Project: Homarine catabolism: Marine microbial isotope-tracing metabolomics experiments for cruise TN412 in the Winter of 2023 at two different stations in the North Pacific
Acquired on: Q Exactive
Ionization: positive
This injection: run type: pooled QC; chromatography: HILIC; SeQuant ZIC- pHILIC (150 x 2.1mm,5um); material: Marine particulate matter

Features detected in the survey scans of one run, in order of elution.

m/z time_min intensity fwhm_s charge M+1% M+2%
109.102 0.04 2.5e5 6 - - -
297.083 0.04 1.9e5 6 - - -
135.117 0.04 1.8e5 5 - - -
127.112 0.04 1.5e5 6 - - -
111.117 0.04 1.4e5 5 - - -
121.029 0.04 1.4e5 5 - - -
71.086 0.04 7.3e4 6 - - -
105.045 0.06 3.4e5 6 - - -
83.086 0.06 3.0e5 5 - - -
121.102 0.06 2.4e5 5 - - -
137.133 0.06 2.2e5 5 - - -
149.024 0.06 2.1e5 6 - - -
136.022 0.06 1.9e5 7 - - -
169.122 0.06 1.9e5 6 - - -
153.127 0.06 1.7e5 6 - - -
153.055 0.06 1.5e5 6 - - -
123.117 0.06 1.4e5 6 - - -
149.045 0.06 1.3e5 3 - - -
125.096 0.06 1.3e5 6 - - -
149.096 0.06 7.9e4 4 - - -
167.107 0.06 7.2e4 6 - - -
208.043 0.06 5.7e4 6 - - -
151.112 0.07 2.2e5 6 - - -
170.027 0.07 8.7e4 7 - - -
184.043 0.07 7.5e4 6 - - -
159.027 0.07 7.2e4 6 - - -
171.138 0.07 7.1e4 5 - - -
179.071 0.07 3.5e4 5 - - -
210.058 0.09 3.0e5 7 - - -
391.284 0.09 1.2e5 16 - - -
215.164 0.09 1.1e5 6 - - -
175.054 0.09 1.1e5 3 - - -
79.022 0.09 8.3e4 8 - - -
226.053 0.09 7.4e4 4 - - -
199.169 0.09 7.4e4 6 - - -
230.085 0.09 3.9e4 5 - - -
68.050 0.11 3.1e5 5 - - -
81.045 0.11 2.4e5 6 - - -
140.082 0.11 1.8e5 6 - - -
87.056 0.11 1.7e5 14 - - -
136.971 0.11 1.2e5 7 - - -
97.077 0.12 3.2e5 4 - - -
100.051 0.12 2.9e5 4 - - -
136.062 0.12 2.5e5 5 - - -
123.056 0.12 1.6e5 5 - - -
110.072 0.12 1.2e5 19 - - -
89.072 0.12 1.1e5 6 - - -
102.067 0.12 1.1e5 7 - - -
103.087 0.12 6.7e4 8 - - -
109.076 0.12 5.4e4 13 - - -
70.066 0.14 3.5e5 29 - - -
842.803 0.14 3.3e5 8 - - -
365.104 0.14 2.4e5 3 - - -
833.786 0.14 2.3e5 4 - - -
780.802 0.14 2.2e5 9 - - -
125.108 0.14 2.1e5 6 - - -
541.820 0.14 1.9e5 5 - - -
749.803 0.14 1.8e5 10 - - -
130.086 0.14 1.8e5 10 - - -
447.850 0.14 1.6e5 10 - - -
382.879 0.14 1.4e5 11 - - -
698.766 0.14 1.3e5 13 - - -
403.886 0.14 1.3e5 13 - - -
410.161 0.14 1.2e5 4 - - -
141.139 0.14 1.2e5 5 - - -
381.905 0.14 1.1e5 11 - - -
140.107 0.14 1.0e5 7 - - -
696.852 0.14 9.5e4 5 - - -
611.868 0.14 9.3e4 16 - - -
67.042 0.14 8.3e4 9 - - -
811.804 0.15 3.6e5 8 - - -
696.820 0.15 2.4e5 7 2 53 -
561.829 0.15 1.6e5 7 - - -
864.785 0.15 1.5e5 12 - - -
297.922 0.15 1.4e5 15 - - -
465.886 0.15 1.2e5 14 - - -
695.850 0.15 1.1e5 13 - - -
739.813 0.15 9.3e4 10 - - -
656.803 0.15 8.7e4 8 - - -
583.811 0.15 7.1e4 8 - - -
720.775 0.17 2.3e5 15 - - -
804.758 0.17 1.8e5 15 - - -
826.739 0.17 1.2e5 6 - - -
487.843 0.17 9.0e4 5 - - -
298.923 0.17 8.9e4 15 - - -
215.088 0.17 7.3e4 8 - - -
363.088 0.17 7.3e4 10 - - -
96.089 0.18 2.5e5 6 - - -
116.107 0.20 2.1e5 29 - - -
129.031 0.20 8.7e4 9 - - -
605.793 0.20 7.8e4 5 - - -
362.093 0.21 1.4e5 21 - - -
728.322 0.21 9.7e4 11 - - -
334.944 0.21 9.2e4 78 - - -
101.108 0.21 9.1e4 19 - - -
185.115 0.21 5.4e4 7 - - -
89.108 0.23 1.1e5 36 - - -
209.973 0.23 1.1e5 9 - - -
286.213 0.24 7.6e4 12 - - -
82.066 0.24 4.1e4 12 - - -
